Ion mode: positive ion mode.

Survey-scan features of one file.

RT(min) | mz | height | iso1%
2.60 | 924.676 | 9.7e3 | -
2.60 | 994.099 | 9.4e3 | -
2.60 | 924.876 | 8.8e3 | -
2.60 | 594.191 | 8.7e3 | 60
2.60 | 771.408 | 8.0e3 | -
2.60 | 924.473 | 7.9e3 | 29
2.60 | 678.784 | 7.5e3 | -
2.60 | 578.053 | 6.6e3 | -
2.60 | 777.062 | 6.5e3 | -
2.60 | 993.101 | 6.4e3 | -
2.60 | 660.775 | 4.8e4 | -
2.60 | 709.652 | 4.3e4 | 33
2.60 | 621.321 | 4.2e4 | -
2.60 | 660.917 | 4.0e4 | -
2.60 | 621.448 | 3.9e4 | -
2.60 | 710.508 | 3.7e4 | -
2.60 | 770.735 | 3.5e4 | -
2.60 | 621.197 | 3.2e4 | 56
2.60 | 621.572 | 2.8e4 | -
2.60 | 827.755 | 2.8e4 | 83
2.60 | 679.211 | 2.5e4 | -
2.60 | 770.566 | 2.4e4 | 134
2.60 | 679.070 | 2.3e4 | -
2.60 | 771.066 | 2.2e4 | -
2.60 | 993.501 | 2.1e4 | -
2.60 | 993.700 | 2.0e4 | -
2.60 | 792.078 | 2.0e4 | -
2.60 | 678.930 | 1.9e4 | -
2.60 | 715.357 | 1.9e4 | -
2.60 | 715.501 | 1.8e4 | -
2.60 | 834.244 | 1.8e4 | 115
2.60 | 578.307 | 1.8e4 | -
2.60 | 679.354 | 1.7e4 | -
2.60 | 710.647 | 1.6e4 | -
2.60 | 993.903 | 1.5e4 | -
2.60 | 621.075 | 1.3e4 | -
2.60 | 715.646 | 1.3e4 | -
2.60 | 594.310 | 1.1e4 | -
2.60 | 679.499 | 1.1e4 | -
2.60 | 670.919 | 1.1e4 | -
2.60 | 578.551 | 1.1e4 | -
2.60 | 621.823 | 1.1e4 | -
2.60 | 670.782 | 9.1e3 | -
2.60 | 792.586 | 9.0e3 | -
2.60 | 642.620 | 8.5e3 | -
2.60 | 671.210 | 8.3e3 | -
2.60 | 594.572 | 8.1e3 | -
2.60 | 452.728 | 7.9e3 | 55
2.60 | 834.077 | 7.2e3 | -
2.60 | 694.937 | 7.0e3 | -
2.60 | 791.739 | 7.0e3 | 65
2.60 | 671.349 | 5.9e3 | -
2.61 | 207.149 | 1.1e4 | -
2.61 | 642.483 | 1.1e4 | -
2.61 | 749.392 | 8.9e3 | -
2.61 | 642.336 | 7.8e3 | -
2.61 | 782.410 | 7.7e3 | 122
2.61 | 642.764 | 7.3e3 | -
2.61 | 165.049 | 7.2e3 | -
2.61 | 749.224 | 6.7e3 | 98
2.61 | 782.905 | 5.8e3 | -
2.61 | 448.192 | 2.6e4 | 68
2.61 | 671.773 | 6.1e3 | -
2.62 | 745.417 | 1.2e4 | 35
2.62 | 403.891 | 1.0e4 | 69
2.62 | 392.189 | 7.0e3 | -
2.62 | 139.017 | 6.0e3 | -
2.62 | 605.328 | 1.0e4 | 86
2.62 | 575.341 | 1.0e4 | 66
2.62 | 442.589 | 9.9e3 | 66
2.62 | 574.495 | 7.0e3 | -
2.63 | 383.898 | 1.6e4 | 62
2.63 | 456.847 | 7.4e3 | -
2.63 | 677.495 | 1.0e4 | -
2.63 | 677.636 | 1.0e4 | -
2.63 | 310.199 | 9.0e3 | 19
2.63 | 677.359 | 7.6e3 | -
2.63 | 677.795 | 7.1e3 | -
2.63 | 790.238 | 7.0e3 | -
2.63 | 236.999 | 6.9e3 | -
2.63 | 351.701 | 6.0e3 | 46
2.63 | 147.035 | 6.0e3 | -
2.64 | 246.170 | 1.5e4 | -
2.64 | 725.394 | 8.3e3 | 86
2.64 | 483.937 | 7.8e3 | 86
2.64 | 363.210 | 6.8e3 | -
2.64 | 502.219 | 6.6e3 | 58
2.65 | 350.114 | 2.0e4 | -
2.65 | 593.911 | 1.5e4 | -
2.65 | 594.110 | 1.4e4 | -
2.65 | 272.933 | 7.6e3 | -
2.65 | 326.195 | 7.1e3 | -
2.65 | 495.265 | 6.0e3 | -
2.66 | 388.253 | 4.2e4 | 16
2.66 | 371.226 | 2.6e4 | 18
2.66 | 593.704 | 1.1e4 | -
2.66 | 594.309 | 8.8e3 | -
2.66 | 272.936 | 7.3e3 | -
2.66 | 231.907 | 6.1e3 | -
2.66 | 409.183 | 6.0e3 | -
2.67 | 393.208 | 6.1e4 | 15
2.67 | 666.843 | 9.0e3 | 96
2.67 | 519.767 | 8.9e3 | -
2.67 | 706.082 | 6.5e3 | -
2.67 | 667.093 | 1.2e4 | -
2.67 | 699.356 | 9.6e3 | -
2.67 | 699.605 | 6.8e3 | -
2.68 | 687.318 | 1.4e4 | 64
2.68 | 417.449 | 3.4e4 | 46
2.68 | 417.701 | 2.9e4 | -
2.68 | 377.141 | 1.3e4 | -
2.69 | 556.267 | 2.0e4 | 74
2.69 | 814.916 | 1.5e4 | 44
2.69 | 272.183 | 1.5e4 | 17
2.69 | 537.613 | 1.0e4 | 73
2.69 | 672.350 | 8.4e3 | 65
2.69 | 336.195 | 6.4e3 | -
2.69 | 399.125 | 6.1e3 | -
2.69 | 450.501 | 5.9e3 | -
2.69 | 291.147 | 4.7e4 | 14
2.69 | 617.361 | 3.2e4 | 31
2.69 | 328.160 | 8.4e3 | -
2.69 | 246.170 | 7.0e3 | -
2.70 | 777.884 | 5.9e4 | 52
2.70 | 777.633 | 3.7e4 | 143
2.70 | 541.284 | 3.3e4 | 54
2.70 | 948.461 | 3.0e4 | 15
2.70 | 147.091 | 1.7e4 | 12
2.70 | 766.760 | 1.3e4 | -
2.70 | 215.125 | 1.1e4 | -
2.70 | 787.365 | 1.0e4 | -
2.70 | 787.625 | 9.4e3 | -
2.70 | 630.106 | 8.4e3 | -
2.70 | 830.597 | 7.0e3 | -
2.70 | 630.299 | 6.4e3 | -
2.70 | 759.172 | 6.1e4 | -
2.70 | 758.776 | 6.0e4 | 13
2.70 | 759.373 | 3.6e4 | -
2.70 | 948.210 | 3.1e4 | 83
2.70 | 758.572 | 2.6e4 | 67
2.70 | 948.965 | 1.6e4 | -
2.70 | 766.558 | 1.6e4 | -
2.70 | 766.359 | 1.4e4 | 24
2.70 | 947.967 | 1.2e4 | -
2.70 | 787.375 | 9.4e3 | -
2.70 | 766.963 | 8.8e3 | -
2.70 | 330.202 | 7.0e3 | -
2.70 | 437.866 | 6.9e3 | 75
2.70 | 957.947 | 6.9e3 | 59
2.70 | 766.163 | 6.5e3 | 72
2.70 | 207.124 | 6.3e3 | -
2.71 | 220.063 | 6.5e3 | -
2.72 | 511.758 | 9.9e3 | -
2.72 | 511.506 | 9.4e3 | 61
2.72 | 573.306 | 7.1e3 | 63
2.72 | 486.586 | 6.8e3 | -
2.72 | 749.125 | 6.8e3 | 84
2.72 | 486.757 | 6.6e3 | -
2.72 | 583.702 | 6.3e3 | -
2.72 | 516.309 | 1.2e4 | 54
2.72 | 736.165 | 6.0e3 | -
2.73 | 491.933 | 1.8e4 | 71
2.73 | 395.212 | 1.0e4 | 37
2.73 | 623.302 | 6.2e3 | -
2.74 | 282.171 | 3.7e4 | -
2.74 | 478.239 | 2.3e4 | 55
2.74 | 478.488 | 2.1e4 | -
2.74 | 413.886 | 1.9e4 | 60
2.74 | 447.566 | 1.3e4 | 69
2.74 | 637.649 | 8.7e3 | 65
2.74 | 556.295 | 6.6e3 | 82
2.74 | 620.318 | 6.0e3 | -
2.74 | 400.584 | 8.4e3 | 64
2.74 | 456.686 | 8.0e3 | -
2.74 | 539.282 | 7.2e3 | -
2.74 | 600.384 | 7.1e3 | -
2.74 | 506.270 | 6.9e3 | 48
2.74 | 239.966 | 6.8e3 | -
2.75 | 538.780 | 2.3e4 | -
2.75 | 538.532 | 1.9e4 | 85
2.75 | 278.119 | 1.6e4 | -
2.75 | 300.197 | 1.5e4 | 30
2.75 | 431.030 | 6.6e3 | -
2.75 | 437.235 | 6.1e4 | 17
2.75 | 432.280 | 5.8e4 | 18
2.75 | 599.389 | 2.5e4 | -
2.75 | 263.138 | 2.1e4 | 17
2.75 | 415.253 | 1.7e4 | -
2.75 | 343.537 | 1.5e4 | 54
2.75 | 365.868 | 8.9e3 | -
2.75 | 384.870 | 7.0e3 | -
2.76 | 343.129 | 2.3e4 | -
2.76 | 525.868 | 1.2e4 | -
2.76 | 525.668 | 8.0e3 | -
2.76 | 237.002 | 6.8e3 | -
2.76 | 657.079 | 6.7e3 | -
2.76 | 456.487 | 6.2e3 | -
2.77 | 416.201 | 1.2e4 | 46
2.77 | 680.364 | 7.2e3 | 36
2.77 | 356.687 | 7.1e3 | -
